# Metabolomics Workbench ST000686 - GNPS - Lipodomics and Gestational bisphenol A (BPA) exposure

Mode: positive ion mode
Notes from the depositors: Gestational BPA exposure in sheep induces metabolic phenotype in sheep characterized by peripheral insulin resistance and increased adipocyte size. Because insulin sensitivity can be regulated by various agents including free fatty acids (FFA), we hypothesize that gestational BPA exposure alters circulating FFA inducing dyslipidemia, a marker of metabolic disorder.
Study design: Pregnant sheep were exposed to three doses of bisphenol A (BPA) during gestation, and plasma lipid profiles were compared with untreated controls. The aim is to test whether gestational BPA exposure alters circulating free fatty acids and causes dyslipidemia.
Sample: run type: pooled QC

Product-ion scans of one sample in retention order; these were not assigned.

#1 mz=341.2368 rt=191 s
```
121.097(5)
149.024(9)
152.060(6)
165.068(4)
281.248(10)
299.260(6)
301.143(11)
309.281(7)
323.226(100)
341.237(25)
```

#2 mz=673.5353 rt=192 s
```
329.243(100)
367.282(20)
389.265(5)
673.535(50)
```

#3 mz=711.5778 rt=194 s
```
329.245(5)
367.283(100)
651.544(12)
711.571(13)
```

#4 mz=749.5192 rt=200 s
```
184.074(4)
391.217(6)
405.232(9)
437.253(3)
465.250(30)
615.463(12)
629.480(38)
689.502(71)
705.493(5)
707.494(9)
731.485(5)
749.525(100)
```

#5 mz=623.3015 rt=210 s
```
59.065(22)
59.082(3)
461.186(6)
463.301(7)
563.212(50)
563.875(2)
623.298(100)
```

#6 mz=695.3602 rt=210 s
```
59.062(12)
323.229(1)
525.218(1)
580.531(2)
637.303(3)
637.340(5)
695.360(100)
```

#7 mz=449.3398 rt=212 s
```
59.062(100)
389.254(7)
449.333(96)
```

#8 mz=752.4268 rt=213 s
```
184.073(4)
219.172(1)
316.090(1)
316.108(1)
490.259(1)
534.259(4)
693.399(2)
708.429(1)
750.040(2)
752.424(100)
```

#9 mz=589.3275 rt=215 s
```
59.063(22)
442.328(1)
502.362(1)
529.297(2)
589.327(100)
```

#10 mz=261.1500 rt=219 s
```
98.976(100)
99.980(25)
139.998(28)
141.004(62)
158.996(26)
159.030(10)
160.036(21)
178.010(11)
200.060(16)
201.032(12)
201.059(33)
```

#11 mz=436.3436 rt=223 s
```
71.087(3)
113.130(6)
133.086(3)
149.023(35)
167.034(13)
177.114(2)
195.121(2)
261.148(5)
279.043(2)
279.159(9)
307.115(4)
316.899(2)
366.214(3)
391.283(38)
394.930(2)
419.374(23)
436.345(100)
```

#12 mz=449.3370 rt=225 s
```
59.063(100)
149.020(18)
389.333(5)
389.347(6)
417.340(10)
431.341(8)
```

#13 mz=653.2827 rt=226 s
```
329.097(4)
409.063(3)
485.093(1)
523.205(1)
541.159(13)
580.264(3)
597.221(27)
636.330(10)
653.282(100)
```

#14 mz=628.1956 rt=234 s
```
207.031(4)
223.063(26)
266.999(17)
281.051(17)
285.010(4)
297.082(8)
341.018(16)
355.070(92)
371.102(100)
429.089(15)
445.120(28)
593.160(7)
611.170(5)
628.196(48)
```

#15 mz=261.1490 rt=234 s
```
91.053(5)
98.975(100)
99.978(8)
116.985(4)
140.962(4)
141.003(9)
159.003(22)
159.033(23)
160.035(11)
177.041(8)
201.023(11)
201.065(11)
219.089(6)
```

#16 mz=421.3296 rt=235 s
```
149.024(15)
154.933(2)
184.076(2)
198.961(2)
254.988(2)
256.975(4)
256.997(9)
275.015(5)
293.023(2)
300.992(2)
314.013(7)
319.011(1)
338.965(7)
361.143(1)
403.166(2)
403.347(3)
404.357(2)
421.329(100)
```

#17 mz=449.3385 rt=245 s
```
59.062(95)
449.341(100)
```

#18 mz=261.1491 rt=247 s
```
98.975(100)
99.977(47)
139.999(46)
140.964(5)
140.978(9)
141.005(32)
158.012(10)
159.003(39)
159.032(10)
160.001(22)
160.036(71)
200.975(11)
201.057(28)
```

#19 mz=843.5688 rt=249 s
```
100.112(5)
184.072(10)
674.446(2)
675.442(5)
807.575(26)
825.584(31)
843.570(100)
```

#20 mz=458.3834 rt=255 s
```
88.077(90)
88.113(100)
409.334(6)
423.390(7)
440.383(5)
441.326(11)
458.383(73)
```

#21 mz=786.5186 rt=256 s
```
59.063(9)
184.072(8)
766.422(1)
768.556(11)
783.995(1)
784.077(1)
786.518(100)
```

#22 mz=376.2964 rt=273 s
```
256.964(100)
261.044(5)
274.974(27)
316.898(4)
317.021(6)
341.305(6)
359.309(7)
376.300(69)
```

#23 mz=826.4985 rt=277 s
```
184.072(16)
185.075(3)
608.331(3)
808.575(70)
826.498(100)
```

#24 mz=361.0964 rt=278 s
```
57.075(4)
117.014(5)
131.089(7)
141.066(5)
147.023(7)
149.038(4)
159.079(13)
165.030(6)
175.032(4)
215.143(18)
223.051(26)
227.083(5)
229.002(8)
240.992(12)
279.113(22)
301.139(19)
305.033(17)
361.097(100)
```

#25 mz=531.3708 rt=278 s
```
59.063(14)
119.085(10)
271.200(3)
321.028(1)
369.267(3)
377.096(13)
471.342(7)
489.213(7)
513.427(2)
531.373(100)
```

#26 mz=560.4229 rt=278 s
```
88.077(11)
88.113(31)
361.191(15)
383.316(2)
413.290(1)
417.255(17)
473.318(24)
560.424(100)
```

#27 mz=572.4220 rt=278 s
```
83.088(1)
100.112(16)
305.132(3)
361.195(6)
383.239(1)
417.254(7)
473.319(11)
572.419(100)
```

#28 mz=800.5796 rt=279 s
```
184.073(29)
643.291(5)
782.567(100)
800.576(56)
```

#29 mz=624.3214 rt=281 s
```
223.051(2)
224.055(2)
225.057(1)
272.209(2)
280.118(2)
281.120(2)
336.180(2)
337.183(2)
435.160(2)
436.163(1)
455.128(3)
456.131(3)
510.188(2)
511.191(9)
512.194(14)
567.254(4)
568.257(12)
624.320(100)
```

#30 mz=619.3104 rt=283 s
```
187.025(23)
223.052(100)
241.062(33)
269.189(14)
271.205(38)
279.114(56)
335.172(12)
397.053(8)
431.140(22)
453.127(54)
461.363(9)
509.184(81)
565.247(100)
617.765(10)
```

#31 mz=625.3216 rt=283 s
```
223.052(8)
271.206(4)
279.115(7)
335.178(7)
453.123(10)
509.186(48)
512.194(4)
513.197(5)
565.248(100)
569.260(4)
625.323(42)
```

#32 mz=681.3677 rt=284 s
```
215.143(7)
223.052(11)
271.206(17)
279.115(18)
335.177(27)
397.060(5)
453.122(24)
509.185(62)
565.248(79)
619.314(4)
621.310(100)
622.341(5)
681.372(5)
```

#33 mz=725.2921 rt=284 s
```
624.318(5)
643.292(100)
684.235(27)
725.294(39)
```

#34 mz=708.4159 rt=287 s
```
88.077(53)
88.114(77)
509.186(13)
565.248(9)
621.311(100)
706.112(9)
```

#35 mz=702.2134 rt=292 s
```
184.072(4)
223.064(14)
266.999(11)
281.051(16)
285.010(3)
297.083(10)
341.018(24)
355.071(55)
359.028(5)
371.101(56)
429.089(41)
445.121(41)
463.133(3)
519.138(4)
643.295(11)
644.296(76)
667.179(16)
702.216(100)
```

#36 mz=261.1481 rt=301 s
```
98.975(100)
99.979(32)
116.986(7)
140.003(34)
141.004(25)
158.996(8)
159.032(29)
159.051(4)
160.035(50)
177.007(5)
178.959(6)
178.983(5)
200.025(5)
200.058(6)
201.060(10)
201.100(8)
220.094(19)
```

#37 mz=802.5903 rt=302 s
```
184.073(29)
784.582(67)
802.592(100)
```

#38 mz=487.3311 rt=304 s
```
147.020(13)
263.081(10)
295.194(4)
305.037(5)
319.143(6)
361.096(9)
375.210(20)
417.161(100)
431.269(15)
445.377(5)
470.227(4)
487.333(28)
```

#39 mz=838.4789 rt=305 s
```
184.072(8)
820.581(29)
838.476(100)
```

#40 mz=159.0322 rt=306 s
```
54.990(10)
71.955(12)
98.975(100)
```

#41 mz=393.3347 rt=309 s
```
57.074(2)
86.096(1)
149.022(21)
150.026(15)
151.027(12)
167.033(1)
168.035(1)
169.038(4)
184.072(5)
185.080(2)
262.152(1)
279.159(1)
281.168(1)
363.244(2)
375.359(3)
393.334(100)
```

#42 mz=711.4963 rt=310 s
```
59.062(12)
88.074(2)
88.113(2)
89.082(1)
184.071(17)
433.352(2)
527.465(1)
528.467(9)
652.454(10)
652.480(1)
693.515(1)
711.493(100)
```

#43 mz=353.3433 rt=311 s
```
69.072(31)
74.095(2)
83.090(1)
209.188(2)
285.277(13)
303.294(4)
335.331(2)
353.346(100)
```

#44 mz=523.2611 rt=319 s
```
107.049(5)
131.049(3)
131.085(5)
133.063(2)
144.056(3)
159.020(11)
159.080(49)
215.083(12)
253.120(6)
491.438(3)
523.261(100)
```

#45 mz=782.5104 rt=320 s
```
184.074(14)
219.174(9)
260.164(9)
303.170(4)
346.175(9)
540.477(7)
541.479(2)
564.343(9)
599.502(2)
664.466(3)
665.467(2)
723.488(2)
724.541(7)
764.560(27)
779.979(1)
782.510(100)
```

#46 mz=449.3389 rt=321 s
```
59.062(100)
71.086(7)
149.025(5)
150.024(5)
271.124(15)
389.235(17)
410.231(13)
414.294(4)
419.242(27)
419.744(34)
```

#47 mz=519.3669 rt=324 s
```
83.052(3)
111.043(6)
119.083(3)
129.054(13)
129.067(3)
135.079(14)
165.041(2)
239.236(14)
367.287(7)
385.295(44)
432.351(14)
487.421(3)
501.486(20)
519.369(100)
```

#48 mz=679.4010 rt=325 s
```
59.062(11)
184.072(3)
185.075(2)
415.187(1)
621.347(7)
677.225(1)
679.399(100)
```

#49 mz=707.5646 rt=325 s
```
184.074(2)
494.493(2)
500.481(3)
524.501(14)
621.352(3)
648.493(27)
707.567(100)
```

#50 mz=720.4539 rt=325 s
```
100.113(7)
184.073(7)
500.482(9)
518.493(11)
621.346(100)
680.425(5)
690.999(6)
691.495(4)
720.451(49)
```

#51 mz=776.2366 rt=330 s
```
223.063(7)
266.999(6)
281.051(17)
297.082(7)
299.062(3)
341.018(15)
355.070(44)
359.027(3)
371.101(48)
389.112(3)
415.037(3)
429.089(23)
445.120(27)
503.107(17)
519.139(7)
593.454(3)
741.194(16)
776.233(100)
```

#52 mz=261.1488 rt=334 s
```
98.976(100)
99.980(33)
140.003(36)
140.973(28)
141.003(5)
158.998(44)
159.033(37)
160.035(73)
177.041(5)
201.115(17)
```

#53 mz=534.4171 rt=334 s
```
88.076(49)
88.112(37)
397.043(4)
517.233(11)
534.417(100)
```

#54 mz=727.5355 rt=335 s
```
162.955(12)
184.073(92)
544.448(11)
668.443(100)
```

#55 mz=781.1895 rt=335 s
```
184.072(44)
185.077(9)
355.067(3)
356.071(2)
357.067(3)
358.067(2)
359.076(2)
598.495(3)
664.474(2)
696.572(2)
712.547(5)
722.476(5)
723.538(3)
723.554(2)
746.182(2)
779.048(3)
781.189(100)
```

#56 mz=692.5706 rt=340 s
```
184.072(55)
185.075(12)
186.078(9)
414.269(3)
692.566(100)
```

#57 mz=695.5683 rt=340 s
```
482.488(3)
488.484(2)
506.488(3)
512.499(19)
636.493(33)
695.566(100)
```

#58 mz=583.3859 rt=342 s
```
219.174(100)
237.080(6)
238.081(5)
566.366(4)
583.383(69)
```

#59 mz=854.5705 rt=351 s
```
184.073(37)
836.616(69)
854.570(100)
```

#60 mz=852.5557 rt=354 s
```
184.072(25)
669.486(16)
793.479(15)
834.599(82)
852.550(100)
```

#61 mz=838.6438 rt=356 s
```
184.072(30)
778.506(3)
780.555(15)
820.624(54)
838.632(100)
```

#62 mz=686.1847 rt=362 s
```
184.073(16)
207.030(5)
223.063(10)
266.998(13)
281.050(20)
297.082(11)
299.060(4)
355.069(100)
371.100(95)
373.079(5)
429.088(12)
686.182(69)
```

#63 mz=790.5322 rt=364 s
```
146.981(1)
184.073(2)
369.352(2)
404.390(1)
585.487(2)
607.470(14)
731.462(15)
760.535(1)
778.537(1)
790.537(100)
```

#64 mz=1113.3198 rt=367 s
```
184.074(3)
623.499(1)
645.483(11)
666.486(2)
722.553(4)
725.553(4)
725.569(6)
726.552(1)
739.593(1)
766.521(1)
769.477(3)
769.496(2)
828.525(1)
828.553(6)
840.565(2)
1109.772(1)
1110.212(2)
1113.336(100)
```

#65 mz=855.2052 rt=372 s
```
184.073(4)
356.071(1)
357.070(2)
358.069(1)
359.070(1)
372.101(1)
373.100(1)
374.099(2)
431.087(1)
433.085(1)
447.117(1)
448.120(1)
672.504(2)
784.583(2)
796.499(3)
820.212(2)
837.621(4)
855.207(100)
```

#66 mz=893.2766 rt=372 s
```
59.063(5)
86.097(24)
184.074(16)
198.090(8)
199.096(9)
794.581(6)
806.570(100)
821.590(8)
822.589(56)
833.573(10)
833.620(4)
855.206(7)
893.287(68)
```

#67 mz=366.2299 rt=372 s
```
70.067(4)
88.077(100)
88.113(60)
279.088(8)
366.227(35)
```

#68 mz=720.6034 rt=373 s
```
184.073(31)
185.076(10)
186.077(8)
718.253(1)
720.597(100)
```

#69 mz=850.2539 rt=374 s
```
184.073(7)
266.999(5)
281.051(10)
297.081(5)
341.018(13)
355.071(40)
371.103(31)
415.039(3)
429.088(16)
445.119(20)
463.128(3)
503.108(4)
577.128(4)
790.507(3)
791.551(3)
815.214(15)
832.582(5)
850.251(100)
```

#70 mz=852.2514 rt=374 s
```
184.073(11)
299.080(7)
341.017(8)
355.068(19)
356.068(12)
357.067(14)
371.101(12)
372.099(6)
373.098(12)
445.122(10)
446.118(7)
447.115(11)
579.133(6)
792.520(7)
794.566(8)
817.217(19)
834.604(22)
852.252(100)
```

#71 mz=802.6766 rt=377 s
```
86.097(7)
184.073(5)
198.088(4)
219.174(1)
579.536(1)
619.472(1)
731.606(5)
743.456(2)
744.552(1)
784.587(1)
802.681(100)
```

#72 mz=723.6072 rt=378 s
```
171.079(3)
184.072(4)
185.076(2)
186.076(1)
265.123(1)
359.256(2)
360.263(2)
510.522(2)
516.521(1)
517.249(2)
540.531(12)
573.312(3)
629.380(2)
664.526(23)
667.354(2)
723.597(100)
```

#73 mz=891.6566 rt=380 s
```
86.097(3)
184.072(16)
198.089(2)
623.491(2)
806.569(4)
808.568(2)
820.583(11)
833.593(4)
891.660(100)
```

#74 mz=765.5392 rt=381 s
```
184.073(47)
185.077(8)
579.536(33)
580.539(100)
624.507(21)
706.508(4)
```
